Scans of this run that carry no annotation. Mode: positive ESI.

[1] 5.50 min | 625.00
# peak_mz	Height
516.283	100
114.092	82
516.785	44
451.279	39
226.159	37
230.191	36
123.081	36
135.082	33
242.191	32
112.113	32
105.070	31
91.055	31
238.160	29
279.095	29
240.174	29
210.149	28
128.064	28
577.393	25
201.048	24
481.275	24
133.088	23
307.152	23
84.960	23
228.161	22
375.236	22
207.066	22
340.191	21
517.286	21
115.055	21
100.113	21
149.024	20
119.086	20
564.362	19
309.166	19
376.205	18
479.155	18

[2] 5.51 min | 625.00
# peak_mz	Height
516.282	100
114.092	51
516.784	46
226.159	26
230.191	25
123.081	23
135.082	22
242.191	21
279.095	21
240.175	21
112.113	20
340.190	20
238.158	20
91.055	19
517.285	19
577.393	18
201.047	18
119.086	17
133.087	17
105.070	17
210.149	16
481.276	16
207.066	16
84.960	16
307.153	15
128.064	15
228.161	15
115.055	15
240.103	14
121.101	14
479.154	14
363.142	14
464.309	13
524.270	13
107.086	13
375.235	13

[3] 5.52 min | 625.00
# peak_mz	Height
516.282	100
516.784	48
114.092	37
340.189	19
135.081	17
230.191	17
291.204	16
226.158	16
238.159	16
517.284	16
240.175	15
123.081	15
91.055	15
242.191	14
112.113	14
240.103	14
133.086	13
479.153	13
105.070	12
577.393	12
279.095	12
119.086	12
115.054	11
210.149	11
207.066	11
524.268	11
464.307	10
431.225	10
84.960	10
481.278	10
128.064	10
201.048	10
307.151	9
177.113	9
152.108	9
376.208	9

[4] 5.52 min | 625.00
# peak_mz	Height
516.283	100
516.785	45
114.092	42
291.206	31
340.191	29
240.102	20
135.081	20
431.226	19
238.159	18
123.081	18
479.156	18
240.176	17
517.285	17
230.191	17
152.108	17
133.086	16
228.166	16
226.160	16
258.114	16
91.054	15
105.071	14
242.191	14
112.113	14
577.396	13
481.277	13
120.082	13
279.096	13
376.207	12
523.273	12
207.066	12
201.047	12
119.086	12
84.960	11
363.141	11
107.086	11
307.153	11

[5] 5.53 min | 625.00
# peak_mz	Height
516.282	100
114.092	66
291.205	64
340.192	51
516.784	44
431.226	41
152.107	36
240.103	34
240.174	30
135.081	30
123.081	29
230.191	27
258.114	27
133.088	27
228.166	27
577.394	26
376.207	26
91.055	25
479.154	24
238.160	24
112.113	23
105.071	22
242.190	22
523.273	21
279.095	20
207.066	20
210.148	19
226.159	19
363.142	19
115.055	19
362.174	19
120.082	19
119.086	19
107.086	18
564.362	18
252.176	18

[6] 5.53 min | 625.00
# peak_mz	Height
291.205	100
114.091	89
516.283	69
431.226	67
340.191	61
152.107	55
564.364	48
135.081	46
133.088	45
123.082	43
240.103	42
599.260	41
230.191	41
91.054	36
240.175	34
279.094	34
479.154	33
577.393	33
475.251	33
242.191	33
228.164	32
105.070	32
119.086	31
120.082	31
112.112	30
516.783	29
210.148	29
258.113	29
376.205	29
207.066	28
100.112	27
265.109	27
238.158	26
128.064	26
107.085	26
115.054	26

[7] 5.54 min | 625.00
# peak_mz	Height
114.092	100
291.205	97
564.363	84
431.226	83
599.261	74
135.081	51
123.082	50
152.107	50
230.192	46
340.191	44
91.055	43
475.252	42
577.394	39
133.087	37
516.283	37
112.113	37
120.082	36
242.190	36
105.071	36
376.208	34
115.055	33
240.175	33
100.113	32
240.103	32
464.308	32
238.159	32
269.093	31
479.153	31
252.175	31
210.149	29
128.064	29
279.096	29
201.048	29
226.159	28
119.086	27
84.960	27

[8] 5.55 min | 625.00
# peak_mz	Height
564.363	100
599.259	78
114.092	75
431.225	56
291.204	48
269.093	41
475.252	41
135.081	40
123.081	40
230.190	36
464.309	35
91.055	31
242.191	31
577.393	30
565.364	29
112.113	26
105.070	26
600.265	26
120.081	25
240.175	25
210.149	24
152.108	24
201.047	24
479.155	24
133.087	24
115.055	23
252.174	22
119.086	22
307.152	22
84.960	21
226.160	21
279.094	21
107.086	20
207.066	19
121.100	19
238.158	18

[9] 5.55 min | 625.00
# peak_mz	Height
564.363	100
599.260	74
114.092	67
464.309	39
269.094	39
431.226	35
228.167	35
475.251	34
230.191	30
135.081	30
123.081	30
242.190	29
210.149	28
565.364	27
91.055	27
577.394	23
105.070	23
600.263	22
112.113	22
279.095	22
226.160	22
201.047	20
119.086	20
252.174	19
115.055	19
240.175	18
128.064	18
238.158	18
291.204	17
479.154	17
84.960	17
307.154	17
100.113	16
120.081	16
207.067	16
121.101	16

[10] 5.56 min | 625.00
# peak_mz	Height
564.362	100
114.092	67
599.261	60
123.081	40
464.309	35
242.191	32
565.366	31
431.226	31
230.191	31
135.081	29
210.150	27
228.174	26
269.092	26
91.055	26
112.113	25
226.159	25
252.175	23
577.393	23
105.070	22
475.250	22
115.055	21
279.095	21
119.086	21
128.064	20
100.113	20
238.159	19
201.048	19
600.263	19
240.176	18
307.154	18
207.067	18
133.100	18
277.143	17
107.086	17
479.153	16
265.110	16

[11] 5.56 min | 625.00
# peak_mz	Height
564.362	100
114.092	78
599.262	39
123.081	39
431.225	36
242.190	35
135.081	31
565.366	30
252.175	29
91.055	29
226.160	29
210.149	28
464.311	28
230.191	27
115.055	26
228.173	25
279.096	25
479.154	24
112.113	24
128.064	23
105.070	23
119.086	23
207.067	23
157.101	22
84.960	21
481.274	20
238.158	20
265.108	19
100.112	19
136.077	19
121.102	19
133.101	18
577.394	18
201.048	18
307.152	17
145.101	17

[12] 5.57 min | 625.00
# peak_mz	Height
564.363	100
114.092	87
431.226	57
123.081	47
398.220	41
242.191	35
135.081	35
481.274	33
91.054	31
230.192	31
252.175	30
479.153	29
112.113	29
115.055	27
210.150	26
105.070	26
279.095	26
119.086	26
565.364	26
203.144	25
201.048	25
226.158	24
228.172	24
128.064	23
84.960	23
207.066	22
538.295	22
599.262	22
238.159	20
100.113	20
277.143	20
121.101	20
307.154	19
265.105	18
157.100	18
240.173	18

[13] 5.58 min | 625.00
# peak_mz	Height
114.092	100
431.225	77
564.362	69
398.221	64
538.296	52
123.081	50
242.191	42
135.081	41
203.145	38
91.054	35
481.275	34
228.173	34
112.113	33
105.070	30
201.047	29
479.153	29
119.086	29
252.175	29
115.055	29
240.176	29
265.107	28
279.094	28
210.149	28
230.189	26
128.063	26
84.960	25
121.101	23
107.085	22
345.133	22
238.161	22
565.366	22
341.244	21
100.112	21
145.101	21
226.160	21
129.069	20

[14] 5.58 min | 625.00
# peak_mz	Height
114.092	100
398.220	99
538.296	95
431.225	91
240.176	55
564.362	50
123.081	49
203.144	47
228.175	43
135.081	41
538.797	40
91.055	39
242.191	39
479.154	38
119.086	38
219.175	37
133.087	37
112.113	36
481.275	36
105.070	36
398.721	35
115.055	34
210.149	34
265.108	34
121.101	31
396.272	31
128.063	30
279.095	29
201.048	29
238.160	28
230.190	28
84.960	28
252.175	26
535.290	26

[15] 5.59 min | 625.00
# peak_mz	Height
538.295	100
114.092	66
398.220	62
538.798	53
431.226	51
240.175	49
228.174	42
396.271	33
123.081	31
242.191	28
203.143	28
564.362	27
91.055	26
133.088	26
112.113	25
423.362	25
135.081	25
219.175	24
210.148	24
105.070	23
479.154	23
119.086	23
535.290	22
238.158	22
115.055	21
539.298	21
398.720	21
252.176	21
230.190	20
128.063	19
279.095	19
201.048	19
207.067	19
265.108	19
477.254	18

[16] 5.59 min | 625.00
# peak_mz	Height
538.297	100
240.175	47
114.092	46
538.798	46
398.221	31
228.171	28
431.226	23
564.363	23
396.271	20
505.373	19
423.362	19
539.298	19
91.055	18
123.081	18
133.088	18
242.192	17
135.081	17
279.095	17
479.154	17
238.159	16
535.287	15
119.086	14
112.113	14
210.148	14
207.067	14
265.109	14
230.191	14
201.048	14
128.064	14
115.055	14
105.070	13
477.258	13
84.960	12
223.138	12
226.159	12
219.174	12

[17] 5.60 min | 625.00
# peak_mz	Height
538.296	100
240.175	62
538.798	49
114.092	41
505.373	33
564.362	31
228.172	24
123.081	20
477.263	20
238.159	19
422.250	19
423.363	18
398.220	18
479.154	18
133.088	18
539.297	18
242.190	17
91.055	17
396.272	17
135.081	16
112.112	15
431.225	15
210.148	15
105.070	15
119.086	14
226.159	14
207.065	14
265.107	14
535.288	14
201.047	13
115.054	13
149.024	13
481.277	12
279.095	12
252.175	12
230.191	12

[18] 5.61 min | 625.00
# peak_mz	Height
240.175	100
538.295	94
505.372	66
564.362	56
114.091	54
422.251	51
538.797	42
238.159	38
423.363	32
477.264	28
479.153	24
123.080	24
279.095	23
207.066	23
135.081	22
228.174	22
210.148	22
265.107	22
241.177	21
105.071	21
91.055	21
423.247	20
201.046	19
242.190	18
115.055	18
219.101	18
112.112	18
149.023	17
119.086	17
506.375	17
226.160	17
535.287	17
133.088	16
396.271	16
423.164	16
565.365	16

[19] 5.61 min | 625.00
# peak_mz	Height
240.175	100
422.251	77
505.373	67
114.092	51
564.362	49
238.159	44
423.362	43
538.296	41
228.169	28
479.153	28
477.264	27
423.250	24
265.108	23
207.066	23
135.081	22
91.054	22
241.177	22
242.191	22
538.798	22
123.080	21
149.024	21
506.374	19
112.113	18
105.071	17
119.086	17
115.055	16
279.094	16
441.374	15
210.130	15
398.222	15
599.394	15
481.271	15
121.100	15
424.366	14
226.158	14
128.064	14

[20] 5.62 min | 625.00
# peak_mz	Height
422.251	100
240.175	94
423.362	64
505.372	61
114.092	53
238.159	42
479.153	39
564.363	37
423.250	31
265.108	30
228.168	28
207.066	27
149.024	25
477.264	24
123.081	24
135.081	23
599.394	23
441.373	21
242.191	21
91.054	20
398.219	20
538.295	19
241.179	19
105.070	18
424.365	18
112.112	17
230.191	16
244.206	16
226.159	16
506.376	16
119.086	16
121.101	16
279.094	15
115.054	15
128.064	15
84.960	14

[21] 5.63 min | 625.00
# peak_mz	Height
422.251	100
240.176	88
423.362	70
114.092	60
479.154	55
505.373	41
238.159	38
265.108	37
564.364	36
398.222	33
207.066	31
149.024	30
423.250	29
135.081	27
112.113	25
599.395	24
123.081	24
242.190	23
441.375	23
91.055	23
105.070	21
119.086	20
128.065	19
244.206	19
230.191	19
279.094	18
572.267	17
121.101	17
424.366	17
252.174	17
115.054	17
201.048	16
241.179	16
84.960	16
226.160	16
133.100	16

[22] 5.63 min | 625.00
# peak_mz	Height
240.175	100
422.251	91
114.092	88
479.153	70
398.220	68
423.362	63
265.108	60
564.362	57
207.066	43
238.160	41
149.024	41
123.081	37
135.081	36
91.055	34
423.250	32
244.206	32
279.096	31
112.112	30
119.086	30
242.190	30
105.070	27
226.158	27
128.064	27
505.371	26
210.150	26
325.128	26
115.054	25
133.087	24
230.191	24
133.101	24
252.177	23
84.960	23
599.393	23
121.101	23
201.048	23
441.371	22

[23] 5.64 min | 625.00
# peak_mz	Height
114.092	100
240.175	98
564.363	90
398.220	78
479.153	77
422.252	55
265.107	53
135.081	46
123.081	45
423.364	44
244.206	42
410.250	41
91.055	41
242.191	41
207.066	40
112.112	37
105.070	36
279.094	35
149.024	35
230.192	33
133.087	33
238.159	30
201.047	30
226.159	30
119.086	29
84.960	29
121.100	29
252.175	29
565.366	29
398.722	28
115.055	27
276.104	27
325.125	27
210.151	25
107.086	24
210.132	24

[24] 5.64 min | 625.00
# peak_mz	Height
564.362	100
410.251	81
114.092	78
240.175	66
479.153	49
398.220	45
265.108	38
123.080	34
91.055	31
565.366	30
242.191	29
112.113	29
207.067	28
135.081	28
244.206	27
210.147	27
105.070	26
279.094	25
230.192	25
133.087	23
226.159	23
228.164	22
201.048	22
149.024	21
128.064	21
325.127	20
84.960	20
119.085	20
121.102	20
341.243	20
411.254	20
115.054	19
238.159	19
252.174	19
107.085	19
422.252	18

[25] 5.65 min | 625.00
# peak_mz	Height
410.251	100
564.361	63
114.092	42
240.175	38
479.151	25
411.255	23
265.108	22
565.364	18
91.055	17
123.081	16
242.190	16
398.219	15
244.206	15
112.113	15
426.216	15
207.066	14
279.095	14
201.047	13
135.081	13
105.070	12
149.024	12
84.960	12
121.101	12
119.085	11
210.150	11
252.174	11
128.064	11
230.191	11
115.054	10
560.307	10
392.242	10
325.127	10
226.156	10
133.087	10
107.086	10
432.232	9

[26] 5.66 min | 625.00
# peak_mz	Height
410.251	100
564.362	42
411.254	23
240.175	23
114.092	21
426.217	16
479.152	14
265.108	13
565.365	12
560.308	11
91.054	10
112.113	9
242.191	9
123.081	9
392.238	9
210.146	8
279.095	8
207.065	8
252.175	8
244.206	7
105.070	7
135.081	7
432.232	7
149.024	7
119.086	7
115.055	6
325.126	6
292.153	6
222.128	6
293.167	6
121.101	6
131.086	6
398.219	6
351.181	6
201.048	6
107.086	5

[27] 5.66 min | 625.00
# peak_mz	Height
410.251	100
564.362	27
411.255	22
240.175	16
426.217	15
114.091	13
479.153	12
560.309	11
265.108	9
392.241	8
565.365	8
222.128	7
91.055	7
292.154	7
207.066	6
105.070	6
123.081	6
432.234	6
112.113	6
560.809	6
252.175	5
119.086	5
325.127	5
242.190	5
135.081	5
420.233	5
149.024	5
133.100	5
279.094	5
244.206	5
201.047	5
93.070	5
210.147	4
128.064	4
228.174	4
121.102	4

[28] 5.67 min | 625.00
# peak_mz	Height
410.251	100
411.255	22
560.308	22
564.362	21
240.175	17
426.217	15
114.092	14
479.154	13
265.108	10
560.811	10
222.127	9
420.233	9
392.240	9
91.054	7
123.081	7
207.066	7
432.233	7
325.127	7
292.153	6
565.365	6
242.191	6
475.252	6
149.024	6
105.070	6
112.112	6
119.085	5
252.174	5
115.055	5
93.070	5
135.080	5
121.101	5
128.064	4
107.085	4
561.311	4
427.220	4
279.094	4

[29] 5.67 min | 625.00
# peak_mz	Height
410.251	100
560.309	40
411.255	22
240.175	20
479.153	19
420.233	19
114.092	19
560.810	19
222.128	17
475.251	16
426.217	16
564.362	15
265.108	15
325.128	10
149.024	10
123.081	10
207.065	9
392.240	9
91.054	9
252.175	9
242.191	8
561.313	8
119.085	8
112.112	8
105.070	7
432.236	7
420.734	7
135.080	7
244.206	7
263.126	6
93.070	6
292.154	6
107.086	6
427.223	6
230.191	6
279.093	6

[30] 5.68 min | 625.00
# peak_mz	Height
410.251	100
560.309	64
420.233	39
114.092	35
475.251	35
479.153	31
560.810	30
240.175	26
411.255	23
222.128	22
265.108	22
325.127	20
252.176	19
149.024	18
618.455	17
123.082	17
207.065	16
242.191	15
564.362	14
228.172	14
91.054	14
426.217	14
133.087	14
420.734	14
105.071	14
112.113	13
561.310	12
469.112	12
135.081	12
279.094	12
119.086	11
427.217	11
230.190	10
115.054	10
392.238	10
244.206	10

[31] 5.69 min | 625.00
# peak_mz	Height
410.251	100
560.309	86
475.251	76
420.232	75
114.092	72
479.154	58
618.457	55
240.175	55
252.175	45
265.108	43
560.811	40
207.067	38
325.127	38
222.128	35
123.081	35
149.025	33
469.112	32
228.173	31
91.055	29
420.734	28
242.191	26
135.081	26
279.096	25
411.253	25
112.113	24
105.071	23
244.206	22
133.087	22
210.148	21
119.086	21
476.259	21
237.077	20
426.218	20
567.299	20
561.311	19
230.190	19

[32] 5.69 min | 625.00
# peak_mz	Height
114.092	100
618.457	94
475.251	85
240.175	72
420.232	70
252.175	62
410.251	59
479.152	59
469.111	54
560.308	54
228.171	51
265.108	45
325.126	42
149.024	41
123.081	41
207.066	39
135.082	36
112.113	34
244.206	33
105.070	32
242.190	31
91.055	31
235.134	30
237.077	30
619.461	29
119.086	28
560.811	28
201.047	27
279.094	27
128.064	26
115.054	25
210.148	25
420.736	25
351.177	25
222.127	24
577.393	24

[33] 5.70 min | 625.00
# peak_mz	Height
240.176	100
114.092	99
618.456	90
469.111	87
475.251	74
252.175	64
479.153	56
237.077	53
265.108	49
420.233	47
149.024	44
228.173	42
325.127	40
207.066	39
410.251	39
123.081	37
244.206	36
91.055	36
135.081	36
279.094	33
242.190	31
112.112	31
105.070	31
351.179	31
201.048	28
619.458	28
84.960	28
115.055	27
560.310	27
210.148	27
235.134	26
119.086	25
577.393	25
193.049	25
121.102	24
238.159	24

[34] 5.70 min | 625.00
# peak_mz	Height
240.175	100
469.111	77
114.092	72
475.251	46
237.077	46
618.456	43
252.175	43
479.153	40
228.171	31
265.108	30
410.251	30
244.206	28
123.081	28
420.233	27
149.024	26
91.055	26
207.066	25
135.081	24
519.278	23
105.070	23
112.112	22
351.177	22
577.392	21
241.178	21
115.055	21
279.093	21
210.150	20
193.051	20
201.047	19
521.163	19
362.187	19
242.190	18
205.122	18
238.159	18
325.126	18
293.174	17

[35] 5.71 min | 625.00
# peak_mz	Height
240.175	100
114.092	52
469.111	49
475.251	31
252.175	30
237.078	29
479.152	25
241.179	23
123.081	22
362.185	22
577.393	20
265.107	20
420.232	20
410.251	19
279.094	19
91.055	19
149.024	19
244.206	18
351.179	18
135.081	18
242.189	18
618.454	18
205.123	16
115.055	16
112.113	16
105.070	15
207.066	15
201.048	15
521.164	15
157.101	14
519.277	14
121.101	14
119.086	14
193.051	13
256.207	13
84.960	13

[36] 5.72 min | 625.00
# peak_mz	Height
240.175	100
114.092	39
469.112	26
475.253	26
420.232	25
241.178	21
362.188	20
577.394	20
252.175	20
479.155	19
205.124	18
244.206	18
123.081	17
242.190	16
237.077	15
265.108	15
128.064	15
91.054	14
135.081	14
351.179	14
105.070	13
363.183	13
521.165	12
157.100	12
210.149	12
112.113	12
115.054	12
149.024	12
410.254	12
276.103	11
201.048	11
207.066	11
119.086	11
279.093	11
238.159	10
121.101	10

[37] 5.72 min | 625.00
# peak_mz	Height
240.175	100
114.092	43
420.233	42
577.393	28
475.252	27
252.174	25
241.177	21
244.206	19
276.103	19
362.187	18
123.081	17
420.735	16
479.154	16
135.080	16
91.055	15
242.191	15
205.123	15
149.024	13
265.107	13
105.070	13
521.164	13
256.205	12
201.048	12
84.961	12
115.054	12
279.093	12
112.113	12
121.101	12
207.066	12
119.086	12
157.100	12
469.111	12
128.064	12
210.148	11
293.173	11
100.112	10

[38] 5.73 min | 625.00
# peak_mz	Height
240.175	100
420.231	63
114.092	50
252.175	38
577.394	37
475.252	35
276.102	31
420.733	25
244.206	25
479.153	24
123.081	22
521.164	21
582.321	21
242.191	20
91.054	20
135.082	20
241.179	18
265.107	18
115.054	17
105.070	17
256.206	17
424.266	17
133.087	17
112.112	16
207.066	16
128.064	16
119.086	16
149.024	16
279.094	16
84.960	15
210.129	15
201.048	14
230.190	13
293.174	13
210.149	13
362.183	13

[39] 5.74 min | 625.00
# peak_mz	Height
240.176	100
420.233	91
114.091	68
252.175	67
577.393	50
582.321	49
276.103	47
475.251	47
521.164	37
256.207	32
123.081	31
244.206	31
420.733	30
479.153	28
133.087	27
265.108	26
207.066	26
149.023	25
135.081	25
105.070	24
424.267	24
241.179	23
91.054	23
128.064	23
242.190	23
279.095	23
112.113	23
210.150	22
115.055	21
582.824	20
315.179	20
210.128	20
119.086	20
84.960	19
201.048	19
121.101	18

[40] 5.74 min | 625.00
# peak_mz	Height
582.322	100
240.175	93
252.175	87
420.233	85
114.092	81
582.824	50
475.251	50
577.394	45
276.103	43
521.165	43
149.024	40
256.206	35
244.206	34
123.081	31
420.734	30
91.055	29
207.065	27
427.198	27
228.173	27
112.112	27
135.081	27
210.148	26
279.095	26
119.086	26
265.107	26
105.070	25
242.191	25
424.265	25
575.894	24
315.178	24
479.153	23
201.048	22
128.064	21
84.960	21
115.055	21
133.086	21

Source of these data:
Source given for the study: cover crops
Study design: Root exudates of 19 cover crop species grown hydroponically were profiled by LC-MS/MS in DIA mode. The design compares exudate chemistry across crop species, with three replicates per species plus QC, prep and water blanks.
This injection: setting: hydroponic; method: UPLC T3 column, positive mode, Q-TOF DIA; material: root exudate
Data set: CoverCrop RootExudates LCMS/MS DIA
MassIVE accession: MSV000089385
